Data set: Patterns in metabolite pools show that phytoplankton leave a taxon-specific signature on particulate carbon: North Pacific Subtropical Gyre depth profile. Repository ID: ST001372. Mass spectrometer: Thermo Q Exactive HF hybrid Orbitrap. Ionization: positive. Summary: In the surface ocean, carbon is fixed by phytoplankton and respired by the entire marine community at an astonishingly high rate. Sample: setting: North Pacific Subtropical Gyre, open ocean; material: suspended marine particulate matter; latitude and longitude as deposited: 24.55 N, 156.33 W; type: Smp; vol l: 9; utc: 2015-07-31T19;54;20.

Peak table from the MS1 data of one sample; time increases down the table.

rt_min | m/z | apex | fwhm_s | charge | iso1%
0.21 | 144.077 | 2.3e5 | 29 | - | -
0.21 | 180.160 | 2.1e5 | 1 | - | -
0.21 | 112.076 | 2.0e5 | 27 | - | -
0.21 | 139.076 | 1.8e5 | 28 | - | -
0.21 | 208.191 | 1.8e5 | 18 | - | -
0.21 | 259.148 | 1.7e5 | 1 | - | -
0.21 | 96.045 | 1.6e5 | 17 | - | -
0.21 | 129.055 | 1.5e5 | 3 | - | -
0.21 | 117.103 | 1.5e5 | 29 | - | -
0.21 | 155.082 | 1.4e5 | 29 | - | -
0.21 | 118.087 | 1.2e5 | 29 | - | -
0.21 | 114.055 | 1.2e5 | 30 | - | -
0.21 | 142.061 | 1.2e5 | 29 | - | -
0.21 | 125.060 | 1.2e5 | 20 | - | -
0.21 | 151.098 | 1.2e5 | 13 | - | -
0.21 | 157.097 | 1.2e5 | 29 | - | -
0.21 | 273.127 | 1.1e5 | 1 | - | -
0.21 | 143.070 | 1.0e5 | 27 | - | -
0.21 | 142.123 | 9.7e4 | 26 | - | -
0.21 | 115.039 | 8.2e4 | 4 | - | -
0.21 | 123.044 | 7.9e4 | 31 | - | -
0.21 | 144.102 | 7.5e4 | 23 | - | -
0.21 | 155.070 | 7.5e4 | 27 | - | -
0.21 | 215.164 | 7.3e4 | 22 | - | -
0.21 | 131.071 | 6.9e4 | 13 | - | -
0.21 | 98.097 | 6.8e4 | 29 | - | -
0.21 | 149.060 | 6.6e4 | 27 | - | -
0.21 | 151.076 | 6.3e4 | 28 | - | -
0.21 | 142.086 | 6.2e4 | 18 | - | -
0.21 | 183.138 | 6.2e4 | 27 | - | -
0.21 | 161.117 | 6.1e4 | 17 | - | -
0.21 | 140.071 | 5.9e4 | 3 | - | -
0.21 | 153.055 | 5.5e4 | 20 | - | -
0.21 | 153.066 | 5.3e4 | 29 | - | -
0.21 | 155.143 | 5.3e4 | 22 | - | -
0.21 | 171.077 | 5.2e4 | 29 | - | -
0.21 | 138.055 | 4.9e4 | 5 | - | -
0.21 | 131.118 | 4.8e4 | 28 | - | -
0.21 | 169.097 | 4.7e4 | 28 | - | -
0.21 | 160.072 | 4.7e4 | 29 | - | -
0.21 | 213.149 | 4.3e4 | 4 | - | -
0.22 | 109.102 | 3.2e5 | 22 | - | -
0.22 | 171.138 | 2.1e5 | 24 | - | -
0.22 | 96.081 | 1.4e5 | 30 | - | -
0.22 | 144.138 | 7.9e4 | 25 | - | -
0.22 | 171.102 | 7.9e4 | 4 | - | -
0.22 | 195.102 | 7.5e4 | 26 | - | -
0.22 | 159.113 | 7.3e4 | 29 | - | -
0.22 | 175.072 | 7.0e4 | 29 | - | -
0.22 | 161.056 | 7.0e4 | 29 | - | -
0.22 | 185.117 | 6.2e4 | 25 | - | -
0.22 | 160.971 | 5.0e4 | 13 | - | -
0.22 | 204.139 | 4.8e4 | 28 | - | -
0.22 | 165.091 | 4.8e4 | 27 | - | -
0.22 | 189.135 | 4.7e4 | 27 | - | -
0.22 | 104.090 | 4.6e4 | 28 | - | -
0.22 | 105.034 | 4.5e4 | 26 | - | -
0.22 | 146.093 | 1.0e5 | 29 | - | -
0.22 | 130.069 | 5.0e4 | 29 | - | -
0.22 | 204.098 | 3.9e4 | 3 | - | -
0.23 | 177.087 | 5.9e4 | 29 | - | -
0.23 | 138.995 | 5.1e4 | 29 | - | -
0.24 | 115.051 | 4.6e5 | 31 | - | -
0.24 | 144.113 | 3.4e5 | 29 | - | -
0.24 | 135.077 | 2.0e5 | 29 | - | -
0.24 | 145.097 | 1.9e5 | 29 | - | -
0.24 | 155.093 | 1.8e5 | 29 | - | -
0.24 | 107.086 | 1.7e5 | 20 | - | -
0.24 | 153.128 | 1.5e5 | 23 | - | -
0.24 | 161.096 | 1.4e5 | 27 | - | -
0.24 | 169.123 | 1.2e5 | 27 | - | -
0.24 | 157.086 | 1.2e5 | 29 | - | -
0.24 | 149.092 | 1.1e5 | 30 | - | -
0.24 | 123.081 | 9.2e4 | 25 | - | -
0.24 | 98.985 | 9.1e4 | 29 | - | -
0.24 | 109.065 | 8.4e4 | 22 | - | -
0.24 | 182.093 | 7.1e4 | 29 | - | -
0.24 | 120.066 | 7.1e4 | 29 | - | -
0.24 | 176.103 | 6.4e4 | 29 | - | -
0.24 | 113.035 | 6.2e4 | 30 | - | -
0.24 | 184.540 | 6.1e4 | 12 | - | -
0.24 | 115.123 | 6.1e4 | 29 | - | -
0.24 | 183.081 | 5.6e4 | 18 | - | -
0.24 | 217.180 | 5.2e4 | 24 | - | -
0.24 | 251.164 | 5.2e4 | 21 | - | -
0.24 | 183.175 | 5.0e4 | 27 | - | -
0.24 | 200.173 | 5.0e4 | 26 | - | -
0.24 | 108.081 | 4.6e4 | 24 | - | -
0.24 | 171.088 | 4.6e4 | 28 | - | -
0.24 | 95.069 | 4.3e4 | 10 | - | -
0.24 | 117.074 | 4.0e4 | 26 | - | -
0.24 | 141.107 | 3.9e4 | 21 | - | -
0.24 | 105.070 | 5.2e4 | 25 | - | -
0.24 | 132.113 | 4.8e4 | 28 | - | -
0.24 | 169.159 | 4.1e4 | 24 | - | -
0.25 | 100.511 | 4.2e4 | 4 | - | -
0.25 | 130.134 | 1.3e5 | 29 | - | -
0.25 | 137.096 | 6.8e4 | 25 | - | -
0.26 | 185.115 | 3.9e5 | 20 | - | -
0.26 | 184.076 | 1.4e5 | 23 | - | -
0.26 | 214.115 | 7.0e4 | 3 | - | -
0.27 | 141.128 | 8.2e4 | 28 | - | -
0.27 | 196.017 | 8.4e4 | 23 | - | -
0.27 | 155.991 | 7.0e4 | 29 | - | -
0.27 | 227.983 | 5.5e4 | 28 | - | -
0.28 | 107.071 | 6.1e5 | 17 | - | -
0.28 | 199.170 | 3.7e5 | 27 | - | -
0.28 | 231.116 | 3.0e5 | 1 | - | -
0.28 | 111.117 | 1.9e5 | 27 | - | -
0.28 | 155.107 | 1.7e5 | 27 | - | -
0.28 | 153.091 | 1.6e5 | 27 | - | -
0.28 | 116.017 | 1.0e5 | 26 | - | -
0.28 | 129.128 | 9.9e4 | 27 | - | -
0.28 | 159.102 | 7.6e4 | 7 | - | -
0.28 | 183.989 | 7.2e4 | 9 | - | -
0.28 | 223.097 | 6.0e4 | 24 | - | -
0.28 | 105.066 | 5.1e4 | 5 | - | -
0.28 | 135.102 | 5.0e4 | 10 | - | -
0.28 | 108.056 | 4.5e4 | 16 | - | -
0.28 | 175.097 | 4.1e4 | 3 | - | -
0.29 | 199.988 | 3.8e5 | 29 | - | -
0.29 | 155.994 | 1.1e5 | 29 | - | -
0.29 | 213.983 | 9.8e4 | 27 | - | -
0.29 | 99.075 | 5.3e4 | 29 | - | -
0.29 | 194.118 | 2.0e5 | 29 | - | -
0.29 | 294.000 | 6.7e4 | 23 | - | -
0.30 | 154.134 | 8.3e4 | 29 | - | -
0.30 | 199.119 | 6.9e4 | 29 | - | -
0.30 | 196.048 | 2.3e5 | 24 | - | -
0.30 | 130.098 | 2.1e5 | 29 | - | -
0.30 | 110.522 | 1.8e5 | 10 | - | -
0.30 | 137.988 | 7.4e4 | 29 | - | -
0.30 | 146.129 | 5.9e4 | 29 | - | -
0.30 | 99.014 | 4.5e4 | 4 | - | -
0.31 | 139.098 | 3.1e5 | 29 | - | -
0.31 | 133.101 | 4.6e4 | 27 | - | -
0.31 | 97.077 | 6.4e5 | 30 | - | -
0.31 | 114.067 | 6.3e5 | 30 | - | -
0.31 | 100.087 | 5.1e5 | 29 | - | -
0.31 | 127.039 | 4.8e5 | 1 | - | -
0.31 | 113.108 | 4.7e5 | 30 | - | -
0.31 | 99.092 | 3.4e5 | 30 | - | -
0.31 | 136.062 | 3.4e5 | 2 | - | -
0.31 | 199.181 | 2.8e5 | 25 | - | -
0.31 | 167.129 | 2.7e5 | 29 | - | -
0.31 | 172.108 | 2.6e5 | 29 | - | -
0.31 | 158.093 | 2.4e5 | 29 | - | -
0.31 | 143.082 | 2.2e5 | 29 | - | -
0.31 | 165.114 | 2.0e5 | 29 | - | -
0.31 | 159.011 | 2.0e5 | 1 | - | -
0.31 | 113.024 | 1.9e5 | 1 | - | -
0.31 | 216.096 | 1.9e5 | 9 | - | -
0.31 | 200.038 | 1.6e5 | 1 | - | -
0.31 | 186.185 | 1.6e5 | 26 | - | -
0.31 | 185.154 | 1.4e5 | 28 | - | -
0.31 | 167.107 | 1.3e5 | 28 | - | -
0.31 | 186.088 | 1.2e5 | 29 | - | -
0.31 | 209.154 | 8.4e4 | 27 | - | -
0.31 | 181.122 | 7.1e4 | 26 | - | -
0.31 | 211.119 | 6.8e4 | 30 | - | -
0.31 | 213.185 | 5.9e4 | 27 | - | -
0.31 | 271.227 | 5.8e4 | 21 | - | -
0.31 | 115.039 | 5.4e4 | 4 | - | -
0.31 | 172.170 | 5.3e4 | 23 | - | -
0.31 | 118.098 | 5.2e4 | 29 | - | -
0.31 | 211.170 | 5.1e4 | 25 | - | -
0.31 | 181.159 | 4.3e4 | 27 | - | -
0.31 | 179.064 | 4.3e4 | 23 | - | -
0.31 | 135.067 | 4.3e4 | 1 | - | -
0.31 | 214.054 | 4.2e4 | 2 | - | -
0.31 | 185.024 | 4.0e4 | 18 | - | -
0.32 | 169.145 | 1.7e5 | 29 | - | -
0.32 | 197.154 | 7.3e4 | 27 | - | -
0.32 | 185.104 | 5.0e4 | 29 | - | -
0.32 | 179.107 | 4.5e4 | 28 | - | -
0.32 | 201.135 | 4.1e4 | 18 | - | -
0.32 | 153.994 | 8.6e4 | 29 | - | -
0.32 | 180.124 | 4.1e4 | 19 | - | -
0.33 | 169.978 | 2.8e5 | 29 | - | -
0.33 | 152.995 | 1.7e5 | 29 | - | -
0.33 | 177.091 | 4.5e4 | 25 | - | -
0.34 | 158.154 | 3.4e5 | 25 | - | -
0.34 | 145.035 | 9.3e4 | 28 | - | -
0.34 | 339.069 | 7.0e4 | 25 | - | -
0.34 | 195.138 | 6.0e4 | 27 | - | -
0.34 | 149.056 | 5.0e4 | 28 | - | -
0.35 | 116.082 | 2.9e5 | 29 | - | -
0.35 | 128.082 | 2.0e5 | 30 | - | -
0.35 | 216.095 | 1.9e5 | 13 | - | -
0.35 | 132.085 | 1.7e5 | 29 | - | -
0.35 | 141.114 | 8.4e4 | 29 | - | -
0.35 | 183.989 | 8.0e4 | 6 | - | -
0.35 | 183.102 | 6.3e4 | 26 | - | -
0.35 | 224.012 | 4.5e4 | 22 | - | -
0.35 | 99.014 | 5.0e4 | 3 | - | -
0.38 | 196.550 | 4.2e4 | 23 | - | -
0.39 | 106.050 | 2.1e5 | 29 | - | -
0.39 | 92.035 | 7.5e4 | 30 | - | -
0.39 | 161.092 | 6.9e4 | 29 | - | -
0.39 | 99.014 | 6.0e4 | 10 | - | -
0.39 | 187.119 | 4.2e4 | 28 | - | -
0.39 | 105.066 | 4.1e4 | 14 | - | -
0.40 | 102.056 | 6.1e5 | 31 | - | -
0.40 | 111.045 | 5.6e5 | 1 | - | -
0.40 | 231.116 | 4.0e5 | 1 | - | -
0.40 | 99.045 | 3.9e5 | 1 | - | -
0.40 | 90.056 | 3.4e5 | 30 | - | -
0.40 | 115.087 | 3.2e5 | 29 | - | -
0.40 | 110.061 | 2.2e5 | 1 | - | -
0.40 | 129.055 | 2.0e5 | 1 | - | -
0.40 | 141.047 | 1.9e5 | 1 | - | -
0.40 | 126.055 | 1.9e5 | 1 | - | -
0.40 | 113.024 | 1.7e5 | 1 | - | -
0.40 | 128.071 | 1.4e5 | 23 | - | -
0.40 | 115.039 | 1.3e5 | 2 | - | -
0.40 | 171.102 | 9.5e4 | 12 | - | -
0.40 | 141.055 | 8.2e4 | 3 | - | -
0.40 | 217.107 | 7.3e4 | 24 | - | -
0.40 | 134.064 | 6.8e4 | 25 | - | -
0.40 | 177.055 | 6.3e4 | 22 | - | -
0.40 | 169.086 | 6.2e4 | 28 | - | -
0.40 | 199.133 | 4.7e4 | 22 | - | -
0.40 | 187.133 | 4.6e4 | 2 | - | -
0.40 | 181.086 | 4.5e4 | 23 | - | -
0.40 | 173.081 | 4.3e4 | 3 | - | -
0.40 | 167.070 | 3.9e4 | 9 | - | -
0.40 | 130.050 | 6.7e4 | 29 | - | -
0.40 | 101.108 | 5.9e4 | 29 | - | -
0.42 | 114.967 | 4.2e4 | 20 | - | -
0.43 | 152.017 | 5.5e4 | 30 | - | -
0.43 | 109.023 | 1.2e5 | 29 | - | -
0.43 | 97.515 | 5.0e4 | 19 | - | -
0.46 | 182.136 | 2.5e5 | 20 | - | -
0.46 | 195.088 | 1.7e5 | 23 | - | -
0.46 | 113.024 | 1.5e5 | 1 | - | -
0.46 | 180.990 | 9.1e4 | 26 | - | -
0.46 | 181.988 | 7.3e4 | 29 | - | -
0.46 | 102.971 | 7.3e4 | 6 | - | -
0.46 | 241.217 | 5.5e4 | 25 | - | -
0.46 | 227.201 | 5.3e4 | 25 | - | -
0.46 | 200.147 | 4.9e4 | 27 | - | -
0.48 | 110.522 | 1.7e5 | 10 | - | -
0.48 | 214.116 | 6.9e4 | 3 | - | -
0.49 | 170.093 | 2.5e5 | 29 | - | -
0.49 | 145.061 | 2.2e5 | 29 | - | -
0.49 | 104.035 | 1.2e5 | 30 | - | -
0.49 | 132.077 | 8.4e4 | 29 | - | -
0.49 | 104.071 | 3.3e5 | 29 | - | -
0.49 | 133.097 | 3.2e5 | 29 | - | -
0.49 | 133.061 | 2.3e5 | 30 | - | -
0.49 | 134.045 | 1.9e5 | 29 | - | -
0.49 | 163.072 | 1.5e5 | 29 | - | -
0.49 | 91.051 | 1.4e5 | 29 | - | -
0.49 | 188.103 | 1.1e5 | 29 | - | -
0.49 | 174.088 | 9.9e4 | 29 | - | -
0.49 | 184.108 | 8.8e4 | 29 | - | -
0.49 | 148.061 | 7.5e4 | 29 | - | -
0.49 | 125.964 | 6.3e4 | 3 | - | -
0.49 | 166.991 | 6.2e4 | 3 | - | -
0.49 | 190.119 | 5.2e4 | 29 | - | -
0.49 | 183.088 | 4.9e4 | 29 | - | -
0.49 | 204.098 | 4.1e4 | 16 | - | -
0.49 | 202.083 | 4.0e4 | 28 | - | -
0.50 | 138.480 | 1.5e5 | 2 | - | -
0.50 | 130.061 | 1.5e5 | 29 | - | -
0.50 | 143.101 | 4.5e4 | 29 | - | -
0.51 | 143.040 | 3.6e5 | 2 | - | -
0.51 | 120.024 | 1.7e5 | 2 | - | -
0.51 | 158.003 | 1.6e5 | 2 | - | -
0.51 | 167.999 | 8.8e4 | 21 | - | -
0.51 | 148.019 | 8.7e4 | 2 | - | -
0.51 | 130.008 | 1.0e5 | 2 | - | -
0.51 | 176.014 | 5.5e4 | 2 | - | -
0.51 | 91.059 | 4.0e4 | 15 | - | -
0.52 | 141.047 | 3.9e5 | 1 | - | -
0.52 | 127.051 | 3.4e5 | 7 | - | -
0.52 | 129.055 | 3.1e5 | 1 | - | -
0.52 | 126.055 | 2.4e5 | 1 | - | -
0.52 | 115.039 | 2.4e5 | 1 | - | -
0.52 | 195.123 | 1.8e5 | 20 | - | -
0.52 | 112.040 | 8.1e4 | 30 | - | -
0.52 | 144.066 | 6.3e4 | 7 | - | -
0.52 | 158.081 | 5.0e4 | 5 | - | -
0.52 | 173.081 | 4.0e4 | 9 | - | -
0.53 | 132.066 | 1.5e5 | 29 | - | -
0.54 | 171.102 | 6.0e4 | 4 | - | -
0.54 | 139.982 | 6.7e4 | 29 | - | -
0.54 | 200.103 | 4.0e4 | 20 | - | -
0.55 | 183.989 | 5.5e4 | 1 | - | -
0.55 | 104.031 | 5.0e4 | 20 | - | -
0.56 | 99.014 | 5.4e4 | 1 | - | -
0.57 | 216.096 | 2.6e5 | 9 | - | -
0.57 | 198.185 | 1.6e5 | 25 | - | -
0.57 | 159.017 | 2.7e5 | 1 | - | -
0.58 | 195.025 | 5.2e5 | 1 | - | -
0.58 | 237.021 | 6.3e5 | 1 | - | -
0.58 | 218.984 | 5.3e5 | 1 | - | -
0.58 | 231.517 | 5.2e5 | 2 | - | -
0.58 | 280.478 | 4.8e5 | 1 | - | -
0.58 | 256.486 | 4.5e5 | 1 | - | -
0.59 | 334.429 | 6.2e5 | 1 | - | -
0.59 | 274.460 | 6.2e5 | 3 | - | -
0.59 | 303.077 | 6.1e5 | 3 | - | -
0.59 | 184.531 | 6.0e5 | 3 | - | -
0.59 | 330.941 | 5.5e5 | 2 | - | -
0.59 | 268.993 | 4.7e5 | 1 | - | -
0.59 | 300.975 | 4.0e5 | 2 | - | -
0.59 | 173.023 | 6.4e5 | 3 | - | -
0.59 | 299.475 | 6.2e5 | 2 | - | -
0.59 | 481.396 | 6.0e5 | 2 | - | -
0.59 | 480.897 | 5.4e5 | 1 | - | -
0.59 | 335.952 | 5.0e5 | 1 | - | -
0.59 | 291.986 | 4.8e5 | 1 | - | -
0.59 | 246.989 | 4.7e5 | 2 | - | -
0.59 | 316.277 | 4.5e5 | 1 | - | -
0.59 | 166.507 | 4.1e5 | 3 | - | -
0.60 | 197.041 | 6.4e5 | 2 | - | -
0.60 | 528.355 | 6.2e5 | 3 | - | -
0.60 | 222.636 | 6.2e5 | 3 | - | -
0.60 | 437.916 | 6.0e5 | 2 | - | -
0.60 | 481.896 | 6.0e5 | 1 | 2 | 86
0.60 | 413.573 | 5.9e5 | 2 | - | -
0.60 | 102.533 | 5.8e5 | 2 | - | -
0.60 | 364.118 | 5.7e5 | 3 | - | -
0.60 | 413.899 | 5.7e5 | 2 | - | -
0.60 | 286.444 | 5.6e5 | 2 | - | -
0.60 | 438.912 | 5.5e5 | 2 | - | -
0.60 | 469.888 | 5.4e5 | 1 | - | -
0.60 | 140.534 | 5.3e5 | 2 | - | -
0.60 | 266.101 | 5.3e5 | 3 | - | -
0.60 | 374.946 | 5.1e5 | 2 | - | -
0.60 | 103.549 | 4.8e5 | 2 | - | -
0.60 | 366.428 | 4.5e5 | 2 | - | -
0.60 | 471.867 | 4.4e5 | 2 | - | -
0.60 | 287.299 | 4.2e5 | 2 | - | -
0.60 | 327.944 | 4.1e5 | 2 | - | -
0.60 | 426.895 | 4.1e5 | 2 | - | -
0.60 | 390.909 | 4.0e5 | 1 | - | -
0.60 | 287.966 | 4.0e5 | 2 | - | -
0.60 | 219.991 | 3.9e5 | 1 | - | -
0.60 | 267.029 | 3.5e5 | 2 | - | -
0.60 | 293.303 | 3.4e5 | 2 | - | -
0.60 | 437.904 | 6.4e5 | 2 | - | -
0.60 | 433.934 | 6.3e5 | 2 | - | -
0.60 | 196.039 | 6.2e5 | 2 | - | -
0.60 | 114.498 | 6.2e5 | 2 | - | -
0.60 | 371.427 | 6.1e5 | 2 | - | -
0.60 | 437.404 | 5.9e5 | 2 | - | -
0.60 | 363.438 | 5.9e5 | 2 | - | -
0.60 | 319.464 | 5.9e5 | 2 | - | -
0.60 | 231.993 | 5.2e5 | 3 | - | -
0.60 | 365.927 | 5.1e5 | 2 | - | -
0.60 | 268.452 | 5.0e5 | 1 | - | -
0.60 | 222.638 | 4.7e5 | 3 | - | -
0.60 | 166.550 | 4.2e5 | 2 | - | -
0.60 | 191.521 | 4.1e5 | 2 | - | -
0.60 | 473.366 | 3.5e5 | 2 | - | -
0.61 | 350.913 | 6.4e5 | 1 | 2 | 72
0.61 | 314.946 | 6.3e5 | 2 | - | -
0.61 | 452.875 | 6.2e5 | 1 | - | -
0.61 | 210.463 | 6.2e5 | 2 | - | -
0.61 | 483.375 | 6.2e5 | 2 | 2 | 91
0.61 | 313.929 | 6.2e5 | 2 | - | -
0.61 | 140.503 | 6.1e5 | 2 | - | -
0.61 | 502.872 | 6.0e5 | 2 | 2 | 84
0.61 | 231.975 | 5.9e5 | 2 | - | -
0.61 | 91.028 | 5.9e5 | 2 | - | -
0.61 | 300.441 | 5.8e5 | 2 | - | -
0.61 | 219.468 | 5.7e5 | 2 | - | -
0.61 | 102.971 | 5.7e5 | 2 | - | -
0.61 | 197.507 | 5.5e5 | 2 | - | -
0.61 | 178.015 | 5.5e5 | 3 | - | -
0.61 | 357.920 | 5.4e5 | 2 | - | -
0.61 | 284.429 | 5.4e5 | 2 | - | -
0.61 | 365.910 | 5.3e5 | 2 | - | -
0.61 | 322.966 | 5.2e5 | 2 | - | -
0.61 | 351.912 | 5.2e5 | 2 | - | -
0.61 | 372.899 | 5.1e5 | 1 | - | -
0.61 | 221.023 | 4.9e5 | 3 | - | -
0.61 | 99.532 | 4.8e5 | 2 | - | -
0.61 | 273.951 | 4.8e5 | 2 | - | -
0.61 | 480.856 | 4.8e5 | 2 | - | -
0.61 | 265.967 | 4.8e5 | 3 | - | -
0.61 | 104.908 | 4.7e5 | 2 | - | -
0.61 | 160.499 | 4.6e5 | 2 | - | -
0.61 | 425.878 | 4.5e5 | 1 | - | -
0.61 | 298.934 | 4.5e5 | 1 | - | -
0.61 | 156.503 | 4.4e5 | 2 | - | -
0.61 | 452.893 | 4.2e5 | 2 | - | -
0.61 | 322.935 | 4.2e5 | 2 | - | -
0.61 | 284.004 | 3.9e5 | 2 | - | -
0.61 | 234.464 | 6.1e5 | 2 | - | -
0.61 | 149.478 | 5.7e5 | 2 | - | -
0.61 | 285.946 | 5.5e5 | 3 | - | -
0.61 | 195.541 | 5.4e5 | 3 | - | -
0.61 | 327.977 | 5.4e5 | 2 | - | -
0.61 | 262.998 | 5.3e5 | 2 | - | -
0.61 | 238.965 | 5.1e5 | 1 | - | -
0.61 | 253.979 | 5.0e5 | 1 | - | -
0.61 | 309.940 | 4.9e5 | 2 | - | -
